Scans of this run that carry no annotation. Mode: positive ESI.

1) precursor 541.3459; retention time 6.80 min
strong (>30%): 541.3455
medium (5-30%): 85.1009 89.0602 133.0847 170.0473 177.1110 184.1528 199.1263 232.1264 336.1702 439.2543 505.2135 523.4228 530.3604 530.8571 538.8676 539.3722
weak (<5%): 144.0748 161.1195 167.1266 183.2108 188.1001 221.1424 254.1054 283.1736 319.1434 507.2116 524.4207

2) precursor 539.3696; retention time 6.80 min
strong (>30%): 89.0581 133.0866 177.1106 184.1556 439.2582 523.4208 530.3561 530.8561 539.3700
medium (5-30%): 85.0989 144.0765 166.0881 170.0444 188.1072 195.0437 227.2389 253.1107 254.1417 315.2910 327.2020 336.1649 377.2134 428.7586 471.1479 505.2278 506.2102 524.4265 528.3740

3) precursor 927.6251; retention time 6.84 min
strong (>30%): 927.6252
medium (5-30%): 923.6716 925.4801
weak (<5%): 89.0603 131.0695 133.0863 161.1325 177.1110 183.1240 253.1116 325.1956 370.3318 565.3443 625.3696 685.3948 686.3884 745.4163 746.4210 805.4330 863.4606 865.4555 866.4592 922.6674 923.4962 924.5012 924.6711 925.3875 925.6542

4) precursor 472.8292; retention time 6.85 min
strong (>30%): 89.0576 133.0853 177.1123 232.1304 373.2147 464.3156
medium (5-30%): 80.0528 85.0994 102.0655 124.0813 144.0784 155.0992 166.0883 188.1038 199.1248 210.1149 221.1374 233.2256 251.0460 276.1547 291.2650 362.2304 370.7363 373.7148 413.2896 419.2269 464.8190 472.8301

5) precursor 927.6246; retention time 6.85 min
strong (>30%): 925.4764 927.6237
medium (5-30%): 923.6693
weak (<5%): 89.0570 133.0850 183.2123 187.1460 253.1077 370.3318 371.3347 505.3299 506.3397 565.3420 566.3405 625.3707 685.3921 686.3867 745.4116 746.4246 805.4103 806.4374 865.4539 866.4610 923.5008 923.5770 924.4968 924.6746 925.3523

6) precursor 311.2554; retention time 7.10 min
strong (>30%): 311.2529
medium (5-30%): 83.0847 147.0739 173.0233 210.8945
weak (<5%): 97.0621 177.1016 194.1785 205.1024 292.3132 309.2427

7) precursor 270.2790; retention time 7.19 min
strong (>30%): 270.2799
medium (5-30%): 85.1002 128.0256 130.1287 165.0717 172.1664 190.0959 212.1966 228.2397 254.2461 262.0135 267.0574 268.3313

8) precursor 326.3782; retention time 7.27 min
strong (>30%): 326.3790
medium (5-30%): 186.2220 310.3068
weak (<5%): 76.0387 83.0836 89.0580 96.0872 98.9852 123.1139 135.1181 142.1243 146.0276 181.0674 184.2050 192.0345 205.1580 216.1202 237.0873 273.2537 277.1017 280.3017 309.2617 312.3314 323.7336

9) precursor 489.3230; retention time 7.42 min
strong (>30%): 489.3230
medium (5-30%): 89.0580 133.0849 144.0801 155.0995 177.1115 232.1294 373.2139 478.3339 478.8345 487.3441
weak (<5%): 85.0988 131.0690 134.0891 166.0882 188.1040 199.1246 210.1164 219.1207 221.1335 239.1476 243.1534 254.1418 283.1815 353.2162 373.7199 384.2387 486.8436

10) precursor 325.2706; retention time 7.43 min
strong (>30%): 325.2724
medium (5-30%): 186.2207
weak (<5%): 85.0990 110.1027 125.1338 126.0345 187.2197 207.2141 239.2425 260.8991 276.7986 280.3118 294.3174 297.2273

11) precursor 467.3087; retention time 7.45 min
strong (>30%): 467.3088
medium (5-30%): 89.0578 133.0837 177.1113 188.1008 351.2003
weak (<5%): 85.0990 97.1019 102.0677 117.0874 124.0802 144.0777 146.0937 155.0978 166.0915 199.1314 210.1167 221.1420 233.1700 239.1444 254.1437 276.1548 298.1792 343.3223 456.3225 456.8187 457.3343 465.3176

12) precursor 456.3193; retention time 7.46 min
strong (>30%): 85.0996 89.0587 133.0898 144.0769 155.0973 166.0941 177.1115 188.0999 210.1155 351.2042 352.3534
medium (5-30%): 80.0514 91.0519 111.1175 125.1305 131.0695 182.1586 187.0904 211.2424 221.1392 232.1328 252.1602 261.2501 282.2375 340.2601 351.7160 413.3731 454.2197

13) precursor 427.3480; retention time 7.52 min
strong (>30%): 226.2195 282.2790 384.2655 425.3075
medium (5-30%): 137.0930 146.1102 161.1328 163.1433 165.0930 181.0819 194.9785 203.1083 205.1303 213.1313 244.0878 249.0443 253.2055 255.2088 271.2443 271.2668 293.2730 307.3152 317.2467 322.2758 345.2776 405.2284 407.2905 425.3957

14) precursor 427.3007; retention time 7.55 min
strong (>30%): 427.3022
medium (5-30%): 151.1528 170.0497 425.2874
weak (<5%): 83.0870 85.0263 95.0845 109.0936 115.0745 118.0358 170.1514 179.1750 188.0577 198.1853 306.7460 309.3172 314.1839 324.3271 330.9153 338.3430 341.3537 408.2744 408.3379 412.3716 421.2872 424.8438 425.3745 425.4222

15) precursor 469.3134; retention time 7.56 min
strong (>30%): 469.3147
medium (5-30%): 135.1131 213.2262 253.1977 255.2187 289.2903 449.3775 450.3784 466.5519 467.3433
weak (<5%): 105.0669 109.1014 113.1293 123.1089 133.0863 222.9700 224.9880 231.0808 254.1090 287.2777 322.2901 405.3492 452.3773 455.3783 463.8358 466.3704 466.7831 467.3147

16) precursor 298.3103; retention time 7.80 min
strong (>30%): 298.3141
medium (5-30%): 122.0679 132.0441 241.2321 256.2640 296.2935
weak (<5%): 95.0825 171.1563 199.1476 209.1329 255.3167 256.8508 257.2497 279.2295 282.3176

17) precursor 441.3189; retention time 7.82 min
strong (>30%): 441.3198
medium (5-30%): 439.3049
weak (<5%): 83.0834 95.0801 97.0974 109.0995 111.1152 135.0729 137.1349 151.1171 176.1266 178.1697 179.1716 192.1905 193.2040 198.9648 225.2190 261.2577 262.2602 263.2774 268.2025 297.2594 303.3011 321.3099 338.8430 352.3206 396.3119 424.6797

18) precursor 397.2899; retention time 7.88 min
strong (>30%): 397.2915
medium (5-30%): 107.0865 133.0994 173.1355 179.1770 298.0517 319.3018 354.7440 363.3446 389.0381 395.3299
weak (<5%): 111.1171 112.1181 171.0501 205.1903 243.0942 321.2758 378.0915 379.3813 381.3065

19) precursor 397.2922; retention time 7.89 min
strong (>30%): 397.2899
medium (5-30%): 211.1550 239.0644 267.1356 287.2769 325.1985
weak (<5%): 83.0829 137.1275 180.1864 275.2661 280.3029 287.2104 321.2835 366.2321 382.3741 395.3127 395.3921

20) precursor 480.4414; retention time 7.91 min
strong (>30%): 242.2091 280.2649 298.2742 462.4308 480.4417
medium (5-30%): 183.1754 200.2030 252.2321 252.2636 262.2534 263.2377 264.2377 281.2659 282.2626 299.2723
weak (<5%): 95.0839 109.1018 123.1154 138.9632 224.1985 238.2546 243.2066 268.2671 349.2240 462.3708 463.4355 477.3152 478.3186

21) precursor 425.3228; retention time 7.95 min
strong (>30%): 425.3228
medium (5-30%): 228.2311 255.2094 349.3121 409.3441 423.3342
weak (<5%): 97.1059 131.0887 133.0864 154.0836 161.9848 178.0995 184.0747 185.0941 186.1135 193.1194 196.1170 200.1984 217.1746 288.2506 309.2620 319.1356 323.2375 324.3274 370.2245 407.3607 408.3338 423.2016

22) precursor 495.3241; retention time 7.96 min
strong (>30%): 311.2936 495.3232
medium (5-30%): 89.0563 95.0844 98.9825 124.0768 133.0882 137.1302 155.1013 159.1097 181.1890 188.1067 199.1259 219.2216 242.2100 263.1436 268.2680 280.2651 312.2956 363.3344 384.1743 480.4498 484.8455 493.2453 493.3480
weak (<5%): 125.1366 139.1495 317.2486

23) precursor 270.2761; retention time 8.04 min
strong (>30%): 270.2786
weak (<5%): 113.1305 151.1458 161.1009 175.1082 176.1154 210.2243 228.2233

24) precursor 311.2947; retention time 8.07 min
strong (>30%): 311.2963
medium (5-30%): 309.3233
weak (<5%): 85.0979 88.0728 119.8826 124.1219 131.0801 134.0861 153.1285 154.0792 185.1317 242.2726 247.1031 268.2980 292.2520 309.2200

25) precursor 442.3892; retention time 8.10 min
strong (>30%): 242.2116 270.2428
medium (5-30%): 88.0759 199.1686 243.2152 260.2218 271.2430 288.2516 298.2726 442.3893
weak (<5%): 106.0830 121.1004 198.1870 227.2030 289.2556 424.3738

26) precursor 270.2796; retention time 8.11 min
strong (>30%): 270.2799
medium (5-30%): 74.9439 84.0785 85.0995 97.1039 109.0996 219.9680 226.2203 255.1418 265.9715
weak (<5%): 228.2374 245.9676

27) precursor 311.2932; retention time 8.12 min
strong (>30%): 311.2963
weak (<5%): 83.0840 85.1030 117.0679 123.1168 135.8480 139.1482 152.0743 173.1301 200.0758 201.1681 211.1504 215.1741 239.8384 256.2711 270.2688 271.2925 293.2057 309.3278

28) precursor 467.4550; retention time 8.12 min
strong (>30%): 285.2900 467.4546
medium (5-30%): 86.0940 157.1229 183.1760 242.0689 268.2648 286.2902 289.2845 347.3327 349.3088 465.3215 465.3763
weak (<5%): 85.1000 93.0684 123.0969 163.0730 177.1596 178.1652 184.1757 214.1838 257.2301 298.2692 348.2880 348.3311 445.1558 464.3589 465.1240

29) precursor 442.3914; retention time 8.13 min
strong (>30%): 214.1798
medium (5-30%): 170.1564 215.1807 232.1929 242.2100 255.2256 270.2414 288.2399 298.2743 299.2740
weak (<5%): 88.0758 96.9706 109.1018 117.0885 162.9015 171.1596 190.1688 216.1423 233.1899 235.1599 240.2023 250.9681 261.0457 289.2681 311.3105 405.3456 423.3622 440.3800

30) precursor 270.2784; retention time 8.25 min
strong (>30%): 270.2791
weak (<5%): 85.0879 85.1029 97.0642 99.0818 127.0581 183.1070 184.0732 189.1698 209.1507 227.1140 251.1631 252.2639 253.2644 255.1777

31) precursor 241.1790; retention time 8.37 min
strong (>30%): 85.0997 90.0616 129.0598 223.1277

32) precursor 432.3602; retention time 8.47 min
strong (>30%): 98.9834 191.1059 432.3625
medium (5-30%): 116.9957 137.0595 137.1296 143.1022 164.0811 167.0728 176.0833 180.9757 189.0923 190.0972 192.1101 198.9851 213.0072 255.1365 265.2510 293.2836 325.3118 326.3190 361.2869 414.3743 415.2628
weak (<5%): 107.0826 116.0404 196.9743 214.9815

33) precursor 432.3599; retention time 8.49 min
strong (>30%): 98.9836 325.3125 432.3571
medium (5-30%): 85.0979 95.0870 98.0595 110.0992 112.1220 127.1134 137.0536 143.0840 151.0732 151.0999 164.0723 165.0897 191.1064 196.9760 214.9935 228.9983 267.1676 275.2445 294.2982 311.2869 312.2871 326.3212 413.0707 418.3741 430.3719

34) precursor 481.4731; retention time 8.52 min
strong (>30%): 271.2751 282.2777 299.3068 481.4724
medium (5-30%): 214.1810 254.2469 255.2470 283.2834 300.3105
weak (<5%): 87.0418 96.0921 111.1166 149.1334 151.1443 171.1426 183.1763 200.2080 207.1759 212.2106 223.1572 229.2251 251.1451 270.2570 271.2354 311.2849 444.4081 460.2820 479.4058

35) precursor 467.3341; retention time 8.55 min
strong (>30%): 270.2428 467.3350
medium (5-30%): 98.9831 238.2504 250.2513 251.2561 450.4287 465.3836
weak (<5%): 80.9731 91.0718 95.0850 107.0875 121.1022 127.0744 131.0927 133.0862 183.1658 188.9232 214.1758 218.1741 242.2117 268.2698 271.2469 311.2959 450.3670 451.4383 464.4092 465.3533

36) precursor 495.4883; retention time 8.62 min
strong (>30%): 313.3212 495.4890
medium (5-30%): 86.0955 268.2623 270.2380 285.2904 286.2939 296.2894 299.2605 492.4055
weak (<5%): 85.0996 89.0539 103.1206 123.1141 131.0940 135.0813 140.0926 141.0789 179.1781 193.1894 242.2095 285.0770 297.2966 297.3170 313.2787 314.3294 477.4800 493.4013

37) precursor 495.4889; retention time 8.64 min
strong (>30%): 285.2899 495.4876
medium (5-30%): 86.0947 98.9819 268.2658 286.2920 296.2933 313.3218 314.3247
weak (<5%): 81.0670 83.0827 90.9789 99.0792 103.1200 109.1005 137.1305 153.0926 184.1281 214.1786 266.7162 269.2637 270.2433 283.2635 287.2928 297.2990 351.3496 493.3866 493.4150

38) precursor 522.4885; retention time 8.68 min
strong (>30%): 504.4752 522.4910
medium (5-30%): 95.0832 248.2343 249.2173 266.2487 267.2554 270.2414 280.2576 284.2572 294.2769 298.2754 305.3035 311.2914 312.2914 461.3713 505.4739
weak (<5%): 135.1176 242.2091 250.2558 257.2625 271.2483 295.2814 299.2749 322.3068 463.3601 506.4929 520.4806

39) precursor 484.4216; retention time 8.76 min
strong (>30%): 264.2690 270.2444 484.4177
medium (5-30%): 95.0858 109.0990 123.1150 136.1200 149.1283 194.1546 237.2368 241.2186 242.2080 265.2741 271.2435 288.2560 289.2468 298.2755 302.2718 313.2630 434.4483 440.4301 446.4309 464.4520 465.4465 465.4992 467.3441 481.3488 481.3947

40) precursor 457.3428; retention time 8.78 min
strong (>30%): 457.3485
medium (5-30%): 91.0510 102.0681 105.0688 110.0995 123.1186 142.1164 143.1071 145.1031 175.0181 175.1471 181.1227 184.1740 189.1571 213.1500 265.0025 393.3613 397.3128 414.4301 416.9944 439.4230 454.4031
weak (<5%): 121.0945 149.1376 411.1425 455.3620

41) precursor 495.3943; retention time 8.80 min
strong (>30%): 98.9832
medium (5-30%): 116.9930 267.1714 268.1758 435.3579 436.3655 457.3406
weak (<5%): 119.0045 142.0506 175.1387 214.1871 270.2357 285.1849 325.1801 493.2332 493.3478

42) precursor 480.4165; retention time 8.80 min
strong (>30%): 98.9827 236.2355 264.2675 464.4465
medium (5-30%): 100.9861 237.2420 242.2076 252.2695 265.2733 267.1706 268.1829 282.2761 283.2778 434.4355 436.3599 446.4388 465.4475
weak (<5%): 90.9743 97.0993 116.9902 228.2379 253.2770 435.3519 437.3614 438.3850 447.3874 447.4441 465.4018

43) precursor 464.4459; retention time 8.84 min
strong (>30%): 264.2685 464.4475
medium (5-30%): 236.2397 252.2678 265.2720 282.2798 446.4357
weak (<5%): 98.9806 109.0978 224.2381 225.0383 253.2736 283.2803 292.2933 434.4385 447.4316

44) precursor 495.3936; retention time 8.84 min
strong (>30%): 98.9835
medium (5-30%): 116.9937 267.1712 435.3578 436.3542 457.3393

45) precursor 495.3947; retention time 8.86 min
strong (>30%): 98.9832
medium (5-30%): 116.9930 267.1719 435.3598 436.3635 457.3434
weak (<5%): 268.1747 279.2277 285.1742

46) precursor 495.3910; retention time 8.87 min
strong (>30%): 98.9826
medium (5-30%): 267.1703 435.3591 436.3662 457.3405
weak (<5%): 116.9937 270.2455 458.3421 493.4162

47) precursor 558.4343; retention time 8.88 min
strong (>30%): 124.0859
medium (5-30%): 81.0301 99.0765 117.0903 123.0890 125.0837 126.0639 175.1336 186.1250 244.1725 273.1877 302.2013 357.2772 537.5125 555.2668 555.4251
weak (<5%): 137.0974 137.1328 145.0598 157.0999 189.1415 227.1984 234.1870 326.2127 429.2869 441.3546 505.3419 556.4458

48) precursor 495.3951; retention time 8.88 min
strong (>30%): 98.9833
medium (5-30%): 116.9941 267.1709 435.3598 436.3625 457.3380
weak (<5%): 85.0992 268.1707

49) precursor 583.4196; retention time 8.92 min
strong (>30%): 583.4176
medium (5-30%): 89.0591 98.9873 117.0942 227.2045 244.1684 264.2707 282.2830 298.7234 461.4249 487.3282 539.4069 558.0204 562.5197 563.5256 581.2565 581.3884 581.5370
weak (<5%): 100.9896 204.1535 290.2818 367.3605 393.2133 403.2124 435.3628 471.3162 557.9330 581.5010

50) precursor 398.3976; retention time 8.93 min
strong (>30%): 398.4012
medium (5-30%): 77.0042 86.0671 87.0240 123.1181 142.1216 161.1033 172.1294 233.1561 236.1002 239.1512 254.2406 295.1644 299.1592 313.2673 338.3409 338.3908 380.3906 381.1985 381.3669 382.3768 396.4162
weak (<5%): 381.3925

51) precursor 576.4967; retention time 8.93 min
strong (>30%): 576.4976
medium (5-30%): 98.9827 123.1214 140.0827 574.4009
weak (<5%): 85.0641 117.0927 133.0845 141.1646 175.1336 216.1569 244.1621 264.2689 279.2283 309.1186 339.3239 407.2961 441.3531 455.3959 461.3837 497.3101 559.4805 560.3477 570.0471 573.1925 573.4099 574.5165 574.9070

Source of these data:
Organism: Homo sapiens
Mass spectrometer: maXis impact HD
Run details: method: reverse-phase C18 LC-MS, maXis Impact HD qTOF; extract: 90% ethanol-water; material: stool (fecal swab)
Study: American Gut Phase 1 - Metabolomics
MassIVE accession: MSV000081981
